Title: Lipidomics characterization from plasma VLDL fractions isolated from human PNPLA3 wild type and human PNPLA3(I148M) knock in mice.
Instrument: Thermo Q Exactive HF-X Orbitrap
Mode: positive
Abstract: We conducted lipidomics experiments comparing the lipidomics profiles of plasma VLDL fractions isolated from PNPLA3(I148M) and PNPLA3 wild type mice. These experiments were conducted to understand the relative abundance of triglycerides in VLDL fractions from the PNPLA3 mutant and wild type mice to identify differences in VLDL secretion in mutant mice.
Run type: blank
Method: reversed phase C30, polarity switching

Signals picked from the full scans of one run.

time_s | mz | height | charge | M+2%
1341 | 419.315 | 1.3e5 | - | -
1341 | 257.136 | 1.1e5 | - | -
1342 | 322.272 | 1.6e5 | - | -
1342 | 689.643 | 1.3e5 | - | -
1342 | 204.134 | 1.1e5 | - | -
1343 | 475.393 | 1.5e5 | - | -
1343 | 323.182 | 1.2e5 | - | -
1344 | 911.775 | 2.2e5 | - | -
1344 | 210.085 | 1.9e5 | - | -
1345 | 254.161 | 1.5e5 | - | -
1345 | 365.192 | 2.0e5 | - | -
1345 | 325.198 | 1.5e5 | - | -
1345 | 272.186 | 1.5e5 | - | -
1345 | 258.156 | 1.4e5 | - | -
1346 | 301.126 | 2.0e5 | - | -
1346 | 669.629 | 1.7e5 | - | -
1346 | 477.478 | 1.7e5 | - | -
1346 | 757.693 | 1.7e5 | - | -
1346 | 321.167 | 1.5e5 | - | -
1346 | 617.635 | 1.5e5 | - | -
1346 | 381.340 | 1.4e5 | - | -
1346 | 375.307 | 1.3e5 | - | -
1346 | 352.246 | 1.3e5 | - | -
1346 | 339.250 | 1.2e5 | - | -
1346 | 396.356 | 1.1e5 | - | -
1347 | 430.364 | 2.0e5 | - | -
1347 | 325.260 | 1.9e5 | - | -
1347 | 378.321 | 1.8e5 | - | -
1347 | 204.124 | 1.5e5 | - | -
1347 | 201.123 | 1.3e5 | - | -
1347 | 245.136 | 1.3e5 | - | -
1347 | 205.075 | 1.3e5 | - | -
1347 | 361.033 | 1.2e5 | - | -
1348 | 1071.939 | 1.7e5 | - | -
1348 | 243.170 | 1.4e5 | - | -
1348 | 447.345 | 1.2e5 | - | -
1349 | 278.160 | 1.8e5 | - | -
1350 | 714.659 | 1.2e5 | - | -
1350 | 238.191 | 1.1e5 | - | -
1351 | 372.280 | 1.8e5 | - | -
1351 | 245.161 | 1.6e5 | - | -
1351 | 224.150 | 1.5e5 | - | -
1351 | 288.253 | 1.4e5 | - | -
1351 | 369.261 | 1.4e5 | - | -
1351 | 327.300 | 1.3e5 | - | -
1351 | 440.385 | 1.3e5 | - | -
1352 | 360.324 | 1.8e5 | - | -
1352 | 213.171 | 1.5e5 | - | -
1352 | 212.139 | 1.9e5 | - | -
1352 | 362.303 | 1.4e5 | - | -
1352 | 365.155 | 1.2e5 | - | -
1352 | 225.207 | 1.1e5 | - | -
1353 | 686.656 | 1.8e5 | - | -
1353 | 1126.120 | 1.7e5 | - | -
1353 | 906.850 | 1.6e5 | - | -
1353 | 311.208 | 1.3e5 | - | -
1353 | 281.233 | 1.0e5 | - | -
1354 | 743.678 | 2.1e5 | - | -
1354 | 637.625 | 2.1e5 | - | -
1354 | 673.697 | 1.9e5 | - | -
1354 | 769.693 | 1.8e5 | - | -
1354 | 335.978 | 1.8e5 | - | -
1354 | 815.717 | 1.8e5 | - | -
1354 | 1021.099 | 1.7e5 | - | -
1354 | 255.218 | 1.5e5 | - | -
1354 | 561.572 | 1.4e5 | - | -
1354 | 584.474 | 1.4e5 | - | -
1354 | 252.145 | 1.4e5 | - | -
1354 | 1043.030 | 1.4e5 | - | -
1354 | 312.202 | 1.3e5 | - | -
1354 | 480.392 | 1.3e5 | - | -
1354 | 212.195 | 1.1e5 | - | -
1354 | 706.642 | 1.1e5 | - | -
1355 | 227.187 | 1.6e5 | - | -
1357 | 277.202 | 1.6e5 | - | -
1357 | 211.144 | 1.5e5 | - | -
1357 | 600.469 | 1.4e5 | - | -
1357 | 1127.124 | 1.4e5 | - | -
1357 | 233.201 | 1.3e5 | - | -
1358 | 880.833 | 2.0e5 | - | -
1358 | 224.865 | 1.6e5 | - | -
1359 | 668.618 | 2.2e5 | - | -
1359 | 638.628 | 1.6e5 | - | -
1359 | 252.181 | 1.3e5 | - | -
1359 | 335.219 | 1.8e5 | - | -
1359 | 419.315 | 1.5e5 | - | -
1359 | 215.139 | 1.4e5 | - | -
1359 | 499.404 | 1.2e5 | - | -
1360 | 232.165 | 1.6e5 | - | -
1360 | 323.183 | 1.5e5 | - | -
1360 | 245.136 | 1.3e5 | - | -
1360 | 327.300 | 1.2e5 | - | -
1361 | 524.367 | 1.9e5 | - | -
1361 | 257.172 | 1.1e5 | - | -
1361 | 420.347 | 1.1e5 | - | -
1362 | 288.130 | 1.4e5 | - | -
1362 | 273.131 | 1.3e5 | - | -
1362 | 361.033 | 1.3e5 | - | -
1363 | 212.176 | 1.9e5 | - | -
1363 | 263.112 | 1.5e5 | - | -
1363 | 272.186 | 1.3e5 | - | -
1364 | 740.578 | 2.0e5 | - | -
1364 | 329.245 | 1.5e5 | - | -
1364 | 297.229 | 1.1e5 | - | -
1365 | 440.314 | 1.7e5 | - | -
1365 | 321.264 | 1.6e5 | - | -
1365 | 264.181 | 1.5e5 | - | -
1365 | 279.158 | 1.4e5 | - | -
1366 | 1071.940 | 1.8e5 | - | -
1366 | 261.196 | 1.8e5 | - | -
1366 | 263.081 | 1.8e5 | - | -
1366 | 243.019 | 1.7e5 | - | -
1366 | 257.114 | 1.5e5 | - | -
1366 | 294.148 | 1.1e5 | - | -
1366 | 421.365 | 1.1e5 | - | -
1367 | 270.156 | 1.3e5 | - | -
1367 | 254.161 | 1.3e5 | - | -
1367 | 305.157 | 1.3e5 | - | -
1367 | 444.186 | 1.2e5 | - | -
1367 | 392.288 | 1.3e5 | - | -
1367 | 369.349 | 1.3e5 | - | -
1367 | 341.193 | 1.2e5 | - | -
1367 | 480.392 | 1.1e5 | - | -
1367 | 267.279 | 1.1e5 | - | -
1368 | 496.385 | 1.8e5 | - | -
1368 | 207.149 | 1.5e5 | - | -
1368 | 266.223 | 1.4e5 | - | -
1368 | 714.660 | 1.3e5 | - | -
1368 | 311.208 | 1.1e5 | - | -
1369 | 667.663 | 1.9e5 | - | -
1369 | 432.238 | 1.9e5 | - | -
1369 | 757.693 | 1.8e5 | - | -
1369 | 267.143 | 1.7e5 | - | -
1369 | 364.305 | 1.7e5 | - | -
1369 | 240.153 | 1.2e5 | - | -
1370 | 357.152 | 1.6e5 | - | -
1370 | 310.112 | 1.3e5 | - | -
1370 | 307.139 | 1.2e5 | - | -
1371 | 214.180 | 2.1e5 | - | -
1371 | 432.281 | 1.8e5 | - | -
1371 | 549.538 | 1.6e5 | - | -
1371 | 269.211 | 1.4e5 | - | -
1371 | 263.187 | 1.4e5 | - | -
1371 | 201.123 | 1.4e5 | - | -
1371 | 393.297 | 1.3e5 | - | -
1371 | 476.307 | 1.3e5 | - | -
1371 | 349.283 | 1.2e5 | - | -
1371 | 250.129 | 1.2e5 | - | -
1371 | 256.227 | 1.1e5 | - | -
1371 | 310.310 | 1.0e5 | - | -
1372 | 442.329 | 1.8e5 | - | -
1372 | 212.159 | 1.4e5 | - | -
1372 | 226.155 | 1.1e5 | - | -
1372 | 294.228 | 1.1e5 | - | -
1373 | 235.117 | 1.6e5 | - | -
1373 | 252.109 | 1.5e5 | - | -
1373 | 368.316 | 1.3e5 | - | -
1373 | 276.157 | 1.3e5 | - | -
1373 | 293.208 | 1.2e5 | - | -
1373 | 243.170 | 1.1e5 | - | -
1375 | 365.155 | 1.4e5 | - | -
1375 | 674.620 | 1.3e5 | - | -
1375 | 993.067 | 1.8e5 | - | -
1375 | 302.234 | 1.3e5 | - | -
1375 | 552.244 | 1.2e5 | - | -
1376 | 1126.122 | 2.0e5 | - | -
1376 | 499.404 | 1.5e5 | - | -
1376 | 225.207 | 1.4e5 | - | -
1376 | 205.075 | 1.3e5 | - | -
1376 | 509.475 | 1.3e5 | - | -
1376 | 323.219 | 1.1e5 | - | -
1377 | 339.177 | 1.7e5 | - | -
1377 | 209.165 | 1.5e5 | - | -
1377 | 229.105 | 1.5e5 | - | -
1377 | 252.181 | 1.4e5 | - | -
1377 | 272.186 | 1.3e5 | - | -
1378 | 1021.099 | 1.8e5 | - | -
1378 | 419.315 | 1.8e5 | - | -
1378 | 600.469 | 1.7e5 | - | -
1378 | 251.125 | 1.6e5 | - | -
1378 | 295.151 | 1.5e5 | - | -
1378 | 224.158 | 1.1e5 | - | -
1379 | 830.710 | 1.7e5 | - | -
1379 | 584.474 | 1.5e5 | - | -
1379 | 475.394 | 1.4e5 | - | -
1379 | 245.136 | 1.4e5 | - | -
1379 | 311.208 | 1.3e5 | - | -
1379 | 249.096 | 1.2e5 | - | -
1379 | 339.214 | 1.2e5 | - | -
1380 | 669.629 | 1.7e5 | - | -
1380 | 266.223 | 1.2e5 | - | -
1381 | 273.131 | 1.3e5 | - | -
1382 | 406.293 | 2.1e5 | - | -
1382 | 339.177 | 1.6e5 | - | -
1382 | 252.145 | 1.3e5 | - | -
1383 | 994.072 | 1.8e5 | - | -
1383 | 432.280 | 1.8e5 | - | -
1383 | 309.153 | 1.7e5 | - | -
1383 | 371.102 | 1.6e5 | - | -
1383 | 277.202 | 1.6e5 | - | -
1383 | 213.171 | 1.5e5 | - | -
1384 | 327.178 | 1.7e5 | - | -
1384 | 329.157 | 1.7e5 | - | -
1384 | 341.230 | 1.5e5 | - | -
1384 | 1043.030 | 1.4e5 | - | -
1384 | 226.155 | 1.4e5 | - | -
1384 | 524.418 | 1.3e5 | - | -
1384 | 294.952 | 1.1e5 | - | -
1385 | 275.147 | 1.9e5 | - | -
1385 | 765.720 | 1.8e5 | - | -
1385 | 297.167 | 1.6e5 | - | -
1385 | 329.245 | 1.2e5 | - | -
1385 | 305.157 | 1.2e5 | - | -
1385 | 212.159 | 1.2e5 | - | -
1386 | 240.171 | 2.2e5 | - | -
1386 | 769.692 | 1.8e5 | - | -
1386 | 338.217 | 1.7e5 | - | -
1386 | 278.160 | 1.7e5 | - | -
1386 | 224.867 | 1.6e5 | - | -
1386 | 524.367 | 1.6e5 | - | -
1386 | 384.347 | 1.5e5 | - | -
1386 | 407.335 | 1.5e5 | - | -
1386 | 830.710 | 1.5e5 | - | -
1386 | 1127.125 | 1.4e5 | - | -
1386 | 701.729 | 1.4e5 | - | -
1386 | 286.134 | 1.3e5 | - | -
1387 | 304.121 | 1.9e5 | - | -
1387 | 740.701 | 1.9e5 | - | -
1387 | 249.133 | 1.7e5 | - | -
1387 | 908.864 | 1.7e5 | - | -
1387 | 735.638 | 1.7e5 | - | -
1387 | 420.332 | 1.5e5 | - | -
1387 | 235.191 | 1.3e5 | - | -
1388 | 453.398 | 1.8e5 | - | -
1388 | 1049.131 | 1.7e5 | - | -
1388 | 547.289 | 1.6e5 | - | -
1388 | 509.475 | 1.3e5 | - | -
1389 | 309.167 | 1.5e5 | - | -
1389 | 205.075 | 1.7e5 | - | -
1389 | 281.233 | 1.6e5 | - | -
1389 | 204.124 | 1.5e5 | - | -
1390 | 335.219 | 1.5e5 | - | -
1390 | 288.130 | 1.5e5 | - | -
1390 | 752.637 | 1.1e5 | - | -
1390 | 316.173 | 1.1e5 | - | -
1391 | 311.183 | 1.8e5 | - | -
1391 | 258.156 | 1.7e5 | - | -
1391 | 466.376 | 1.5e5 | - | -
1391 | 313.198 | 1.5e5 | - | -
1391 | 798.720 | 1.3e5 | - | -
1393 | 1126.121 | 1.9e5 | - | -
1393 | 279.158 | 1.5e5 | - | -
1394 | 638.628 | 1.7e5 | - | -
1394 | 369.349 | 1.5e5 | - | -
1395 | 231.120 | 2.2e5 | - | -
1395 | 229.105 | 1.7e5 | - | -
1395 | 322.272 | 1.6e5 | - | -
1395 | 430.364 | 1.6e5 | - | -
1395 | 257.114 | 1.5e5 | - | -
1396 | 245.136 | 1.6e5 | - | -
1396 | 272.186 | 1.5e5 | - | -
1396 | 254.161 | 1.3e5 | - | -
1396 | 937.005 | 1.3e5 | - | -
1396 | 336.202 | 1.2e5 | - | -
1396 | 744.674 | 2.1e5 | - | -
1396 | 378.321 | 2.0e5 | - | -
1396 | 329.157 | 1.5e5 | - | -
1396 | 371.102 | 1.3e5 | - | -
1397 | 309.203 | 1.5e5 | - | -
1397 | 206.133 | 1.3e5 | - | -
1397 | 222.171 | 1.2e5 | - | -
1398 | 210.098 | 2.0e5 | - | -
1398 | 335.219 | 1.8e5 | - | -
1398 | 475.393 | 1.7e5 | - | -
1398 | 1071.940 | 1.6e5 | - | -
1398 | 224.865 | 1.6e5 | - | -
1398 | 225.207 | 1.5e5 | - | -
1398 | 288.253 | 1.4e5 | - | -
1399 | 496.385 | 1.7e5 | - | -
1399 | 251.125 | 1.7e5 | - | -
1399 | 295.138 | 1.6e5 | - | -
1399 | 339.214 | 1.4e5 | - | -
1399 | 224.159 | 1.3e5 | - | -
1399 | 243.019 | 1.2e5 | - | -
1400 | 235.118 | 1.6e5 | - | -
1400 | 293.197 | 1.3e5 | - | -
1401 | 542.427 | 2.1e5 | - | -
1401 | 341.230 | 2.0e5 | - | -
1401 | 453.398 | 1.7e5 | - | -
1401 | 1022.103 | 1.7e5 | - | -
1401 | 791.690 | 1.5e5 | - | -
1401 | 701.729 | 1.5e5 | - | -
1401 | 421.365 | 1.1e5 | - | -
1402 | 364.305 | 1.5e5 | - | -
1402 | 299.219 | 1.4e5 | - | -
1403 | 263.082 | 2.0e5 | - | -
1403 | 310.112 | 1.5e5 | - | -
1403 | 293.209 | 1.5e5 | - | -
1404 | 706.594 | 1.8e5 | - | -
1404 | 1021.099 | 1.6e5 | - | -
1404 | 218.108 | 1.5e5 | - | -
1404 | 205.075 | 1.3e5 | - | -
1405 | 266.147 | 2.1e5 | - | -
1405 | 283.187 | 1.8e5 | - | -
1405 | 252.145 | 1.4e5 | - | -
1405 | 309.167 | 1.1e5 | - | -
1406 | 815.717 | 1.7e5 | - | -
1406 | 552.244 | 1.3e5 | - | -
1407 | 757.693 | 1.5e5 | - | -
1407 | 267.098 | 1.1e5 | - | -
1408 | 204.124 | 1.9e5 | - | -
1408 | 291.254 | 1.7e5 | - | -
1408 | 689.644 | 1.6e5 | - | -
1408 | 272.186 | 1.6e5 | - | -
1408 | 320.146 | 1.3e5 | - | -
1409 | 263.112 | 1.7e5 | - | -
1409 | 341.193 | 1.7e5 | - | -
1409 | 201.123 | 1.6e5 | - | -
1409 | 311.208 | 1.3e5 | - | -
1410 | 207.149 | 1.8e5 | - | -
1410 | 216.146 | 1.8e5 | - | -
1410 | 477.478 | 1.8e5 | - | -
1410 | 381.340 | 1.6e5 | - | -
1410 | 420.332 | 1.5e5 | - | -
1410 | 349.234 | 1.4e5 | - | -
1410 | 674.620 | 1.1e5 | - | -
1411 | 219.124 | 1.5e5 | - | -
1411 | 293.172 | 1.4e5 | - | -
1411 | 303.254 | 1.1e5 | - | -
1411 | 242.186 | 1.1e5 | - | -
1412 | 432.280 | 1.9e5 | - | -
1412 | 430.364 | 1.6e5 | - | -
1412 | 364.305 | 1.6e5 | - | -
1412 | 479.406 | 1.5e5 | - | -
1413 | 329.157 | 2.0e5 | - | -
1413 | 224.865 | 1.9e5 | - | -
1413 | 743.678 | 1.8e5 | - | -
1413 | 245.136 | 1.6e5 | - | -
1413 | 293.197 | 1.4e5 | - | -
1413 | 419.315 | 1.3e5 | - | -
1413 | 798.720 | 1.3e5 | - | -
1414 | 267.157 | 1.9e5 | - | -
1414 | 278.269 | 1.7e5 | - | -
1414 | 549.538 | 1.6e5 | - | -
1414 | 1126.121 | 1.6e5 | - | -
1414 | 273.131 | 1.6e5 | - | -
1414 | 769.693 | 1.5e5 | - | -
1414 | 264.181 | 1.5e5 | - | -
1414 | 549.482 | 1.5e5 | - | -
1414 | 361.233 | 1.5e5 | - | -
1414 | 444.187 | 1.5e5 | - | -
1414 | 1155.155 | 1.3e5 | - | -
1414 | 480.392 | 1.3e5 | - | -
1415 | 1099.093 | 2.2e5 | - | -
1415 | 313.198 | 1.4e5 | - | -
1415 | 341.230 | 1.3e5 | - | -
1415 | 365.155 | 1.1e5 | - | -
1416 | 228.146 | 1.8e5 | - | -
1416 | 271.176 | 1.8e5 | - | -
1416 | 429.319 | 1.6e5 | - | -
1416 | 233.201 | 1.1e5 | - | -
1416 | 267.279 | 1.1e5 | - | -
1417 | 311.183 | 1.7e5 | - | -
1417 | 547.289 | 1.7e5 | - | -
1417 | 270.156 | 1.3e5 | - | -
1417 | 339.177 | 1.9e5 | - | -
1417 | 362.303 | 1.5e5 | - | -
1417 | 321.167 | 1.2e5 | - | -
1418 | 246.120 | 2.2e5 | - | -
1418 | 830.710 | 2.0e5 | - | -
1418 | 533.541 | 1.8e5 | - | -
1418 | 993.069 | 1.7e5 | - | -
1418 | 815.716 | 1.6e5 | - | -
1418 | 275.147 | 1.4e5 | - | -
1419 | 224.150 | 1.6e5 | - | -
1419 | 311.208 | 1.5e5 | - | -
1419 | 369.261 | 1.1e5 | - | -
1420 | 638.628 | 1.5e5 | - | -
1420 | 413.324 | 1.4e5 | - | -
1420 | 222.171 | 1.3e5 | - | -
1420 | 233.101 | 1.2e5 | - | -
1421 | 669.628 | 1.6e5 | - | -
1421 | 294.155 | 1.6e5 | - | -
1421 | 674.620 | 1.2e5 | - | -
1422 | 277.202 | 1.6e5 | - | -
1422 | 263.112 | 1.5e5 | - | -
1422 | 409.372 | 1.5e5 | - | -
1422 | 293.208 | 1.4e5 | - | -
1422 | 250.130 | 1.4e5 | - | -
1423 | 706.594 | 1.6e5 | - | -
1423 | 752.636 | 1.6e5 | - | -
1423 | 293.172 | 1.5e5 | - | -
1423 | 257.114 | 1.4e5 | - | -
1423 | 280.257 | 1.3e5 | - | -
1423 | 210.104 | 1.1e5 | - | -
1424 | 219.124 | 1.4e5 | - | -
1424 | 301.126 | 2.0e5 | - | -
1424 | 343.234 | 1.0e5 | - | -
1425 | 1071.938 | 1.6e5 | - | -
1425 | 281.234 | 1.6e5 | - | -
